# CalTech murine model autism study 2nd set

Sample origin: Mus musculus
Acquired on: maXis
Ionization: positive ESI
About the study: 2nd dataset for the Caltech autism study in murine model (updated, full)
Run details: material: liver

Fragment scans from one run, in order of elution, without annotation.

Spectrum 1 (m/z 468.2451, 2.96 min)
Peak m/z = 86.0333 116.0705 127.0886 127.1123 129.0961 135.0792 138.0568 155.0829 181.0993 199.1092 212.0296 217.1170 225.1170 227.1018 228.9696 249.2243 257.1367 271.2099 281.1419 304.0422 309.1541 310.2003 314.1511 314.1738 330.6911 335.1693 353.1844 356.0489 358.7067 369.2140 407.1125 434.2390 465.2561 466.0876 466.2249 468.2459
RelativeIntensity = 4.4 11.4 9.1 3.6 3.9 4.5 3.3 18.9 5.5 14.9 3.2 7.7 3.5 5.5 3.6 3.2 4.0 3.9 3.8 3.9 7.1 3.5 5.8 6.1 3.7 11.4 24.3 3.2 3.5 4.2 3.5 3.2 3.3 3.4 3.9 100.0

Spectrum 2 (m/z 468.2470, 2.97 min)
Peak m/z = 114.0546 116.0704 127.0873 145.0515 155.0809 171.1141 172.1167 178.0770 181.0936 199.1072 210.0844 211.0625 211.1158 217.1191 238.1238 247.0717 256.1285 272.1610 296.1524 308.0865 314.1670 315.1689 325.1912 335.1757 353.0079 353.1835 357.1131 375.0111 448.0512 450.2408 452.2480 464.5285 465.1960 465.7561 466.0889 468.2434
RelativeIntensity = 3.0 6.4 10.1 4.2 16.2 14.0 2.9 3.8 2.9 19.5 3.5 2.9 4.5 3.9 3.8 3.9 7.3 2.9 3.2 3.4 6.3 2.9 3.4 9.6 3.1 9.6 3.5 3.0 3.4 3.4 3.0 3.2 3.8 3.4 4.4 100.0

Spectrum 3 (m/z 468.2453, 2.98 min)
Peak m/z = 115.0383 116.0719 125.1106 127.0234 140.0694 155.0816 156.0867 169.0721 171.1140 181.0919 194.0985 199.1045 215.1524 227.1043 228.1313 235.0269 243.0518 245.0184 256.1308 268.9718 295.1102 309.1481 314.1780 330.0682 335.1684 353.1781 354.1917 371.1942 377.0305 439.2001 456.2071 461.9974 465.8802 466.1721 466.2462 468.2462
RelativeIntensity = 2.5 6.1 2.8 2.8 3.5 8.3 9.0 3.4 7.0 3.1 2.5 6.0 3.1 6.4 3.9 2.8 2.6 2.8 10.0 2.8 2.8 3.8 5.7 2.8 6.6 11.7 2.8 4.2 2.6 2.7 2.8 3.3 3.9 2.8 4.2 100.0

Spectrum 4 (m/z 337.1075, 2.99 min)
Peak m/z = 84.0448 102.0508 110.0742 130.0889 131.0820 136.0724 144.0637 147.1126 152.8411 156.0736 167.0885 174.0526 186.0875 202.1338 204.1089 215.1368 218.0957 219.0132 243.0607 248.7509 262.9794 265.0793 269.1245 289.1909 291.1185 301.1822 301.3106 307.0750 310.9677 320.1818 320.7034 325.1221 331.0897 332.8759 335.0872 337.1033
RelativeIntensity = 8.5 7.9 11.0 9.1 6.9 7.3 8.2 9.1 8.5 11.0 8.5 7.6 10.1 7.3 10.4 9.1 10.4 7.6 7.9 10.4 10.1 9.8 9.1 8.2 10.1 7.9 7.3 7.3 8.5 12.3 9.8 9.5 7.9 11.4 6.9 100.0

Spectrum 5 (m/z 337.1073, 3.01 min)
Peak m/z = 107.0858 112.0884 116.0695 129.1001 130.0503 136.0675 162.0254 162.0734 173.1017 173.9918 175.1101 185.9322 187.1430 191.0591 192.1007 201.1186 203.0678 215.0923 221.0862 241.9594 247.0443 248.7514 255.1123 258.0944 261.0522 263.0296 267.0432 284.1263 295.0647 312.1561 312.6893 314.6764 318.0773 320.6597 335.1378 337.1069
RelativeIntensity = 6.0 7.0 7.7 10.6 6.3 5.8 6.5 5.8 10.1 5.8 7.0 6.0 8.2 10.4 6.0 7.5 6.5 5.8 7.7 7.2 6.3 7.5 7.0 11.1 8.9 6.0 6.7 7.2 5.8 6.0 9.9 7.2 6.3 5.8 8.0 100.0

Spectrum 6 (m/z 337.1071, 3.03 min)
Peak m/z = 85.0280 87.0429 110.0781 147.0700 157.1041 167.0235 169.0154 178.0746 187.1499 188.0850 191.1233 209.0226 217.0792 217.9744 218.1504 223.0615 226.1563 227.0777 227.9995 234.9626 244.1012 248.0191 275.1554 277.1179 295.0545 298.8159 299.9787 302.1709 305.6864 334.9438 335.1584 337.1060
RelativeIntensity = 8.2 7.1 12.9 10.7 10.4 11.8 7.1 8.6 9.6 10.4 10.0 9.6 8.6 12.5 13.2 7.5 8.2 7.9 12.9 10.0 7.1 7.1 8.9 11.1 11.1 10.7 9.3 13.9 9.3 9.3 7.5 100.0

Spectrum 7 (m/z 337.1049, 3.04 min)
Peak m/z = 95.0845 129.1023 132.0571 138.0223 143.0588 151.0051 170.1062 177.0659 185.1134 189.0889 197.0800 204.0028 214.0458 225.0747 225.1265 232.0188 248.9900 249.0352 262.0657 273.1482 277.0850 279.6921 282.1012 286.0153 299.9970 300.2108 304.1137 314.1767 320.1842 324.3722 327.1904 330.9507 332.1866 334.8536 335.0995 337.1035
RelativeIntensity = 9.9 8.2 7.6 8.5 7.6 7.3 7.9 10.8 9.9 11.1 9.0 10.2 7.6 11.4 7.6 8.5 10.5 9.9 7.6 10.2 8.2 9.0 7.6 8.2 7.3 9.0 8.7 8.7 9.3 12.2 12.8 13.4 8.7 16.0 11.4 100.0

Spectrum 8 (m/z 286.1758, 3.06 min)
Peak m/z = 84.0773 86.0953 86.1091 98.9780 99.0541 107.0475 110.0716 127.0853 130.0457 130.0988 155.0815 156.0835 168.0777 168.1026 173.0627 185.1031 186.1080 198.9829 202.9850 206.1382 209.1416 216.8963 217.1406 222.0562 223.1439 226.1486 229.1547 230.9938 232.0118 237.0764 249.0763 258.9979 262.1391 264.0181 267.1497 286.1781
RelativeIntensity = 9.2 10.9 13.0 8.4 11.7 12.5 8.4 22.2 7.5 8.8 56.5 7.1 12.5 9.2 13.8 7.9 7.9 11.3 13.4 16.3 10.9 11.7 13.4 7.1 9.6 14.2 15.5 8.4 8.4 7.9 8.8 11.7 11.3 8.8 8.8 100.0

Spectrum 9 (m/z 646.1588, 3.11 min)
Peak m/z = 177.0368 192.0433 215.1075 231.0471 257.2007 263.0748 325.0982 339.0819 340.0995 341.1023 342.0981 403.1848 415.1081 448.2330 476.2567 492.2596 517.1269 517.1784 535.8193 553.3707 554.9619 568.0578 571.1146 571.1508 588.7980 590.2915 591.7720 592.7819 612.3184 628.8173 639.8804 643.3000 643.8600 644.3083 644.3577 646.1616
RelativeIntensity = 12.5 13.7 11.5 18.3 10.2 9.2 9.2 17.3 9.2 27.0 8.9 9.7 10.9 11.5 9.7 11.5 31.1 10.2 10.2 10.2 9.2 8.6 9.9 10.7 8.6 10.2 8.9 8.4 13.5 11.5 9.2 10.2 10.4 19.8 14.2 100.0

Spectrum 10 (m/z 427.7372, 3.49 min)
Peak m/z = 84.0420 86.0959 110.0701 116.0749 120.0783 127.0404 127.0862 136.0652 137.0705 145.0538 150.0784 167.1624 175.1213 179.0490 212.1064 213.1243 213.1624 295.1192 304.1790 308.0999 329.6845 334.7033 352.2052 380.0753 390.4611 391.9988 393.4349 405.6526 410.1813 412.2482 419.7745 420.7263 424.7912 425.1509 425.2418
RelativeIntensity = 25.6 57.7 19.7 17.9 37.2 23.1 41.0 32.5 20.1 21.8 46.1 17.9 20.5 19.7 20.1 100.0 22.2 22.6 16.7 20.9 17.1 19.2 17.5 18.4 21.8 17.9 22.6 16.2 26.5 24.4 19.7 18.4 21.8 16.2 23.1

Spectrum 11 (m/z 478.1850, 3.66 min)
Peak m/z = 84.0806 85.0281 86.0955 87.0541 115.0851 120.0828 129.1029 136.0750 145.0565 147.0832 159.0922 170.0300 175.1208 177.0331 179.0460 184.0749 192.1014 197.1265 226.1199 282.1591 341.2309 349.1456 395.6860 403.1630 427.6922 442.7190 452.8445 455.9513 460.1886 468.3064 469.7014 471.2282 472.2689 475.4538 476.2547 478.1877
RelativeIntensity = 15.1 27.9 26.3 19.8 21.3 15.7 30.7 28.2 15.1 21.0 14.4 17.6 19.8 29.2 19.8 18.5 14.7 19.4 19.1 16.9 14.4 33.5 20.7 27.3 18.8 15.4 20.4 17.2 16.6 21.0 15.7 17.2 17.6 16.3 26.3 100.0

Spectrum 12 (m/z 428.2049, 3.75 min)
Peak m/z = 86.0988 98.0593 102.0564 111.0675 120.0856 124.9989 146.0629 148.1223 174.0593 184.0728 203.0561 203.1404 213.1279 226.1058 227.1089 244.1335 251.1168 278.0941 282.1369 307.0901 334.1226 350.7003 353.3867 358.9715 365.2298 391.1195 399.1512 413.8804 414.4713 415.9312 419.1795 419.8185 425.2133 426.1807 426.2498 428.2076
RelativeIntensity = 17.7 12.5 14.8 10.4 11.0 13.9 36.5 9.6 12.5 44.6 10.7 9.6 11.6 39.7 12.2 14.5 11.6 14.2 22.3 11.6 24.1 9.9 10.1 13.3 14.5 9.9 11.3 12.5 13.0 11.0 12.8 11.9 10.1 12.5 21.2 100.0

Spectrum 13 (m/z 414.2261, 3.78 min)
Peak m/z = 84.0465 104.1063 115.0883 120.0421 120.0804 121.0821 162.0922 166.0874 167.0938 172.0760 175.1079 184.0756 185.0906 199.1347 201.1039 207.1045 208.0999 209.1003 256.1502 264.0817 276.0603 278.0542 285.1637 294.1987 318.8106 328.2954 340.2019 357.0860 375.7183 401.1413 403.1577 407.9872 410.1938 412.0402 412.1399 414.2260
RelativeIntensity = 12.8 29.5 15.9 19.4 60.1 17.1 19.8 53.5 13.6 22.1 13.2 79.8 15.9 14.7 17.8 12.4 70.6 17.4 14.7 14.0 17.1 13.2 14.7 16.3 13.2 14.7 13.6 14.0 12.8 25.6 16.7 13.2 14.0 15.5 16.7 100.0

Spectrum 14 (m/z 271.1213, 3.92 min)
Peak m/z = 76.0233 97.0608 103.0266 115.0577 120.0896 124.9522 130.0496 137.0849 142.0307 143.9811 148.0686 157.8524 161.1333 162.0274 165.1072 166.0508 174.0866 176.0754 176.1057 177.1136 179.0490 184.0591 187.1036 188.1053 192.1358 201.1203 209.1149 209.1402 216.1405 223.1043 230.0868 233.0581 234.1507 235.1496 236.1539 243.0904
RelativeIntensity = 17.0 4.9 5.2 4.7 5.9 5.1 6.1 9.8 7.4 7.4 6.7 5.9 4.7 9.4 4.7 5.1 5.1 10.1 8.3 4.6 34.2 4.4 5.6 6.2 17.5 4.9 4.9 6.1 21.9 4.9 5.1 22.8 100.0 21.1 4.4 5.4

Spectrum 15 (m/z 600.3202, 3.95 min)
Peak m/z = 84.0786 86.0947 102.0537 119.0492 129.1019 141.1004 157.1342 169.1014 173.1289 185.0966 185.1295 213.1268 240.1319 240.1754 261.1594 268.1702 274.0978 286.1798 290.1762 351.6806 371.1806 385.2467 419.2161 516.2811 529.6346 562.1055 575.3240 577.9099 591.3089 591.8136 595.8986 596.8572 597.5839 597.8301 597.9402 600.3242
RelativeIntensity = 24.1 57.1 23.8 13.2 31.5 19.7 12.6 43.2 12.4 12.4 41.2 38.5 12.4 12.9 12.6 38.2 13.8 13.2 12.9 14.7 13.5 34.7 14.1 24.7 12.9 12.6 13.2 12.9 28.5 28.2 15.0 13.2 13.5 17.9 13.2 100.0

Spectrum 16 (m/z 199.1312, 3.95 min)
Peak m/z = 110.9767 112.0276 117.0577 124.9996 125.0686 125.1339 154.0786 158.0029 159.0419 168.0444 175.0258 176.0509 181.0820 181.1524 188.0740 194.9919 199.1317
RelativeIntensity = 8.4 11.4 8.0 11.0 9.7 10.4 16.7 7.7 12.4 9.7 6.7 9.7 15.1 6.4 9.0 6.4 100.0

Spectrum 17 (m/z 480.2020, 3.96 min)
Peak m/z = 129.0661 130.0505 131.0413 137.0966 138.1049 144.0077 145.0349 145.0599 155.1071 160.0058 162.0217 169.1077 177.0339 178.0383 179.0484 185.1018 230.1224 231.0421 231.1026 248.1328 270.1178 273.0848 274.1046 289.0680 308.0907 333.1500 334.1367 351.1558 354.1633 387.1527 405.1648 418.1971 462.1866 477.8575 478.2106 480.2012
RelativeIntensity = 5.1 8.7 4.6 5.5 4.9 3.8 4.1 7.1 4.2 9.0 22.4 4.1 72.0 4.1 16.4 4.0 7.7 3.9 3.7 9.1 3.8 3.7 5.8 3.8 4.3 22.6 4.3 29.6 3.7 3.9 4.5 5.7 12.0 5.1 5.3 100.0

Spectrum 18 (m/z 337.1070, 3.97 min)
Peak m/z = 86.0958 93.0658 95.0859 126.0261 145.0671 163.0211 163.1275 165.1645 167.0754 174.0900 175.1016 178.0852 183.1507 189.0628 199.1092 203.1040 206.1424 211.1543 232.0212 233.1632 244.9468 253.1608 254.1434 275.0483 279.1121 283.0640 306.1271 310.1961 317.1279 318.1382 318.7882 320.1586 330.1321 335.0644 335.0969 337.1051
RelativeIntensity = 5.6 4.5 4.7 6.0 4.7 6.2 5.1 4.1 4.3 4.0 4.1 4.5 4.5 4.5 6.0 4.7 4.3 4.1 4.5 6.2 3.8 4.1 4.1 4.3 4.7 4.0 4.3 4.0 5.1 6.2 7.0 7.0 4.9 5.8 4.7 100.0

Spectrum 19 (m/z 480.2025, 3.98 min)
Peak m/z = 86.0939 87.1030 127.0361 129.0677 130.0490 131.0438 155.1142 162.0233 163.1018 175.1131 177.0315 179.0513 201.1276 217.0831 217.1035 227.1783 228.1000 231.0429 266.1234 269.1974 287.2043 290.1668 306.0790 333.1489 333.6549 351.1511 392.8576 402.1929 434.1701 455.6969 461.5103 462.1927 465.4248 473.2665 477.2681 480.2065
RelativeIntensity = 23.3 12.7 13.8 12.7 25.5 22.9 14.2 57.8 14.6 14.9 32.4 16.4 17.1 12.4 14.2 12.4 16.0 13.5 14.9 17.1 12.7 14.2 33.1 62.9 13.1 28.0 13.8 13.1 20.7 18.2 21.1 29.1 12.7 13.8 16.4 100.0

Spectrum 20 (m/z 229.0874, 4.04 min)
Peak m/z = 135.0235 136.9256 145.1038 147.0430 149.0942 154.0302 163.0375 172.9429 175.0343 179.0221 179.9995 186.0631 187.0762 197.0843 200.0409 201.0582 201.9712 203.0582 211.0860 229.0867
RelativeIntensity = 6.8 5.7 9.6 5.7 5.7 8.5 6.0 7.5 13.5 10.3 5.3 6.8 9.6 7.1 7.5 5.7 7.8 13.5 10.3 100.0

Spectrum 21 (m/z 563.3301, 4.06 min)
Peak m/z = 86.0973 116.0731 120.0801 129.1032 145.0580 169.1349 185.1849 199.1027 203.0917 211.1463 223.1646 226.1217 227.0508 237.1280 294.1706 298.1454 308.0926 336.1090 349.1589 460.5317 496.9816 500.8369 509.7968 524.0373 538.2551 545.6748 549.2081 555.7994 559.9709 560.2343 560.9814 561.0437 561.0983 561.3076 561.6614 563.3258
RelativeIntensity = 17.9 30.8 25.1 43.7 19.4 22.8 14.1 19.0 13.7 21.7 26.6 18.3 13.7 13.7 16.0 17.5 24.7 13.7 13.7 15.2 13.7 14.4 27.0 15.2 20.2 14.4 16.7 14.4 15.2 14.4 15.2 20.9 14.8 30.0 14.1 100.0

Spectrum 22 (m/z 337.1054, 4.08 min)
Peak m/z = 85.0408 86.0957 99.0925 116.0685 120.0818 121.0392 136.0622 143.0734 143.1172 153.0892 159.0787 170.0423 182.9526 190.0693 191.1081 193.0414 203.0763 205.0983 206.1024 213.0909 219.2401 226.7532 244.9963 254.1558 254.7710 259.0987 261.9560 286.1250 307.1029 311.3645 316.6551 318.1427 322.1067 322.9160 328.1265 337.1038
RelativeIntensity = 8.6 13.8 4.9 5.5 13.3 6.5 8.3 5.7 8.3 5.2 6.0 7.8 6.8 6.0 5.5 5.5 6.5 17.2 4.7 5.5 8.9 6.5 4.4 9.1 7.6 5.7 7.0 8.6 5.2 10.7 8.1 6.0 6.2 6.0 6.2 100.0

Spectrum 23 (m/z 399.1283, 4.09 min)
Peak m/z = 111.0787 122.1045 135.9911 140.0652 163.1098 171.1181 173.1258 174.0602 175.1059 179.0472 186.1050 188.0461 189.0177 193.0708 198.0744 198.1077 200.1381 212.0986 215.1288 220.0827 224.1183 267.0299 273.0839 284.1922 306.6927 316.1247 321.0782 341.1255 351.2373 379.1015 381.1196 382.1757 386.6542 387.6708 388.6630 399.1256
RelativeIntensity = 12.7 7.8 10.1 7.8 6.9 7.2 7.8 7.8 7.5 9.5 6.9 9.8 6.4 9.5 9.0 7.2 9.5 8.4 6.9 6.6 9.0 7.5 6.4 8.1 6.6 9.5 15.6 6.9 6.9 9.0 7.8 12.7 8.7 10.4 9.5 100.0

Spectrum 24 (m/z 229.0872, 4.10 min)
Peak m/z = 86.0949 116.0375 121.0667 128.9461 131.0461 141.0611 142.0152 149.0575 159.0431 173.0929 175.0422 180.9940 181.9521 184.9849 188.0471 188.0751 193.0807 205.9649 214.0568 220.0507 229.0875
RelativeIntensity = 9.4 11.2 8.5 11.6 10.3 12.1 13.4 8.9 4.9 8.5 26.8 7.1 9.8 10.7 5.8 7.6 11.6 8.9 13.0 10.3 100.0

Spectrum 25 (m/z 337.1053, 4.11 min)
Peak m/z = 95.0497 99.0557 101.0251 120.0643 120.0832 123.0117 138.0634 149.8983 151.1122 162.0278 167.0718 169.0805 171.1144 189.0443 193.0891 202.0338 205.0814 212.1076 229.0668 229.0908 247.1489 251.1298 253.1628 263.0071 266.0423 271.2042 291.2435 300.0207 305.1146 319.0597 319.1523 321.1615 322.2078 329.7646 335.1916 337.1012
RelativeIntensity = 8.5 8.5 18.8 13.0 16.5 11.6 7.6 14.7 12.1 8.0 10.7 8.5 11.6 21.9 11.2 12.5 7.1 14.7 13.8 7.1 9.8 8.0 5.4 7.1 19.2 10.3 8.9 13.0 10.3 6.2 8.5 16.5 9.8 13.0 5.4 100.0

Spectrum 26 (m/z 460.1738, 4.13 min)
Peak m/z = 76.0224 85.0393 86.0959 93.0699 102.0551 116.0714 120.0838 123.0665 129.0617 130.0491 147.1180 162.0226 177.0291 179.0487 179.1220 180.0630 199.1525 201.1254 203.0871 229.1214 270.0424 306.0599 310.1346 331.1903 336.6515 344.2194 384.1965 385.1469 398.4810 449.2376 450.2423 455.8860 457.2657 458.2577 458.3036 460.1787
RelativeIntensity = 10.9 13.8 20.7 20.0 10.5 19.6 14.6 13.5 12.4 16.4 14.2 10.5 24.0 38.2 10.5 13.5 10.5 20.0 10.9 10.5 10.5 10.9 12.7 10.9 10.5 13.5 10.5 17.5 11.6 13.8 10.9 12.0 13.1 26.5 12.7 100.0

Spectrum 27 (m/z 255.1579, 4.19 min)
Peak m/z = 123.1193 128.0177 135.0217 155.0111 184.0033 187.1449 191.1451 206.0464 219.0962 225.9740 239.1329 255.1577
RelativeIntensity = 10.3 8.7 5.3 8.4 6.8 10.6 10.3 7.6 7.6 12.2 8.4 100.0

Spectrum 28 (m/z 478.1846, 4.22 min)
Peak m/z = 75.0468 86.0998 129.1024 130.0502 143.1211 171.0832 179.0494 183.1495 184.0724 203.0733 214.1272 228.1036 234.1248 246.1136 249.1422 299.1558 308.0014 331.1214 349.1451 371.1844 389.1910 418.2073 443.4378 446.9318 457.4998 460.9152 469.7470 471.8181 475.2863 475.4492 475.7139 475.9292 476.3059 476.3966 476.5390 478.1884
RelativeIntensity = 13.4 20.4 49.4 21.6 21.2 17.8 23.0 21.2 18.6 23.8 14.9 21.9 14.1 24.5 14.1 14.5 13.4 17.1 19.7 21.2 16.4 13.8 14.5 16.7 13.8 20.1 13.4 17.1 32.7 14.1 14.9 14.9 15.6 15.6 24.2 100.0

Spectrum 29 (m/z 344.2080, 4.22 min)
Peak m/z = 85.0248 122.0408 127.0925 129.9239 133.1000 137.0001 137.0998 143.0327 145.0626 155.0830 165.0918 171.1165 197.1036 200.0411 205.1209 209.0641 216.1246 226.1316 228.1371 239.1074 240.1339 241.1409 254.0791 254.1602 261.1068 264.1132 267.1178 294.1008 301.1006 310.1176 315.0961 317.9478 325.2016 327.1610 330.0927 344.2032
RelativeIntensity = 8.8 11.1 11.1 8.0 8.0 7.6 11.1 19.5 15.3 7.6 19.1 10.3 8.4 8.4 8.0 7.6 8.0 8.4 11.8 11.1 10.7 11.1 14.1 9.5 11.8 10.7 8.0 17.9 7.6 11.5 8.0 9.2 7.6 16.4 10.3 100.0

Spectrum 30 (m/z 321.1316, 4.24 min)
Peak m/z = 85.0265 132.1040 133.0646 149.0151 156.0629 159.9896 179.0720 180.0883 189.1260 193.1042 195.8888 201.0221 205.0880 207.1342 218.0818 228.9751 240.0987 242.0901 243.0752 243.1185 245.0317 248.1412 256.0997 257.0740 273.7415 276.1037 285.1701 286.1627 287.2002 288.2178 301.1253 302.1017 308.0288 319.1083 319.1624 321.1330
RelativeIntensity = 10.7 10.2 6.5 7.6 8.6 6.0 7.6 4.9 5.2 5.5 8.1 5.5 6.2 5.7 7.6 7.0 8.3 5.7 6.0 6.5 7.0 8.1 5.5 5.5 5.5 5.5 8.1 5.2 5.5 5.2 10.4 11.2 9.9 5.7 8.1 100.0

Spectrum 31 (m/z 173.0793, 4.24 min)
Peak m/z = 84.9569 100.9950 122.0179 140.0352 144.1025 149.9916 150.0130 173.0795
RelativeIntensity = 19.9 12.1 6.9 9.8 9.8 5.2 25.9 100.0

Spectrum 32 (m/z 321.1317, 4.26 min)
Peak m/z = 105.0703 129.0736 136.9308 138.0527 162.0427 165.0627 168.0804 170.0629 191.0310 202.0571 203.0402 211.1388 213.1289 227.1251 228.0837 239.1795 241.0996 242.1054 245.0230 245.9995 246.1262 246.9727 256.1168 262.1772 273.1372 274.0694 275.1803 276.1983 284.1125 284.1376 285.1497 287.2028 301.1196 303.1409 319.0381 321.1353
RelativeIntensity = 11.3 15.6 13.0 11.7 11.3 10.0 13.0 9.1 11.3 12.5 11.3 12.5 10.4 11.3 11.7 11.7 9.5 12.1 12.1 26.4 15.1 15.6 10.4 18.2 11.3 11.3 13.9 10.0 18.2 9.5 15.1 10.4 10.4 12.5 12.1 100.0

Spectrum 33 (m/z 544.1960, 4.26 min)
Peak m/z = 86.0964 120.0816 129.0677 129.1038 130.0665 155.0862 157.0987 171.1102 175.0686 177.0314 179.0505 184.0787 185.0934 198.1411 224.1699 233.0634 240.1048 256.0853 281.0788 350.1692 372.2097 380.2180 393.2288 415.1578 431.2357 441.1769 451.4917 485.6747 498.4922 503.5787 507.5045 510.3018 519.5495 541.2877 541.6469 544.1956
RelativeIntensity = 14.7 7.7 7.6 20.1 9.9 12.0 7.9 15.8 8.6 19.4 21.1 10.7 6.8 6.4 9.6 8.6 7.9 10.5 6.6 8.6 8.2 9.2 6.9 11.7 7.1 9.6 9.4 6.4 10.2 8.9 10.7 8.7 7.1 13.7 6.4 100.0

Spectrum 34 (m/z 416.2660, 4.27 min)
Peak m/z = 85.0150 85.0269 86.0953 87.0543 97.0298 97.0621 99.0812 119.0832 132.1053 172.1076 177.0893 181.0860 184.0712 187.1093 197.1344 212.0847 243.0330 261.0914 262.1373 279.1239 282.9964 288.9816 332.2107 360.1573 364.6654 375.2026 380.0861 389.1584 391.6702 396.2681 401.2273 408.1736 412.2292 414.2588 414.2818 416.2647
RelativeIntensity = 6.8 9.0 6.1 7.0 7.2 7.0 13.5 6.8 6.3 7.0 7.0 6.3 8.8 7.9 6.5 6.8 6.1 6.5 6.1 6.1 8.6 6.3 8.6 6.5 6.3 7.4 6.5 8.1 7.2 8.6 8.8 6.5 7.7 10.4 11.0 100.0

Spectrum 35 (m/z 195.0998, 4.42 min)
Peak m/z = 89.0596 116.9713 135.0486 149.1263 152.0404 170.0496 172.0529 175.0236 179.9947 184.9894 195.0989
RelativeIntensity = 4.9 3.7 15.1 3.7 5.9 3.3 6.3 3.9 7.6 3.3 100.0

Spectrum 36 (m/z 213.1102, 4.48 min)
Peak m/z = 121.0999 125.9475 126.0097 143.9931 149.1333 158.0168 162.0136 177.1330 180.1010 213.1104
RelativeIntensity = 5.5 7.3 6.1 7.3 5.8 7.6 15.0 9.8 6.7 100.0

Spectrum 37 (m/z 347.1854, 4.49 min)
Peak m/z = 84.0794 85.0672 91.0571 121.0634 129.1058 149.0980 157.0716 173.0837 175.0857 178.0771 184.0734 186.1065 187.1094 204.0953 207.0843 207.1022 213.0910 219.1648 224.0321 229.1623 244.1849 246.1682 253.1114 259.0849 265.1604 279.0850 284.1889 287.2016 289.1420 303.1564 304.1584 311.1923 311.2139 329.1889 339.0882 347.1876
RelativeIntensity = 12.7 14.9 12.2 23.1 19.0 13.6 13.1 13.6 10.9 10.0 15.8 11.8 14.5 12.2 10.4 10.9 13.1 18.1 15.8 11.3 10.4 12.2 10.4 10.4 18.6 12.2 14.9 11.3 11.3 11.3 10.9 12.7 11.3 13.1 14.5 100.0

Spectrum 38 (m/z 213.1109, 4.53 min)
Peak m/z = 84.9628 98.1079 109.0990 120.0870 125.9841 133.0996 143.9940 147.0319 162.0031 171.1039 178.0757 194.0620 194.0842 202.0593 205.0173 213.1109
RelativeIntensity = 10.1 5.9 4.7 6.5 4.1 5.2 3.6 10.1 7.2 3.9 6.2 8.8 6.7 8.5 4.7 100.0

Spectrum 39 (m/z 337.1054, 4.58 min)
Peak m/z = 81.0682 99.0801 107.0496 111.0869 115.9573 123.0391 143.0885 148.0531 149.0119 155.0924 158.1043 166.0884 175.0607 178.1378 191.1102 192.9907 197.1377 198.0483 214.0190 223.1099 233.1011 234.1474 243.1039 248.9605 250.0938 256.0626 272.1315 299.1002 299.1971 300.2034 301.0287 312.0417 316.0571 335.1413 335.2047 337.1075
RelativeIntensity = 9.2 7.4 6.8 8.6 5.9 8.3 13.0 7.7 8.0 5.9 5.9 15.4 5.0 7.4 6.8 5.3 5.9 10.4 9.5 8.9 14.2 12.4 6.5 6.5 7.1 5.6 8.3 9.8 17.7 5.3 6.2 8.9 8.0 12.4 8.6 100.0

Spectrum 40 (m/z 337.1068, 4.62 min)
Peak m/z = 91.0554 99.0787 115.0545 119.0850 123.0439 130.0472 130.9985 131.0488 136.0587 145.0973 147.1201 153.0897 154.0484 159.0273 171.0780 174.0996 197.1008 198.9513 203.1071 208.0848 218.0231 229.0892 240.9979 243.1022 248.1300 255.0134 257.2544 263.0083 272.0904 274.2226 282.9854 285.1339 303.1155 322.1343 335.1827 337.1082
RelativeIntensity = 6.3 10.5 7.9 7.6 5.4 5.4 6.3 7.3 8.9 7.9 9.2 7.3 6.7 9.5 8.6 7.0 8.3 6.3 5.4 6.7 13.3 9.5 6.0 8.9 15.9 8.3 6.3 12.4 7.9 7.9 7.9 11.7 5.7 6.0 10.5 100.0
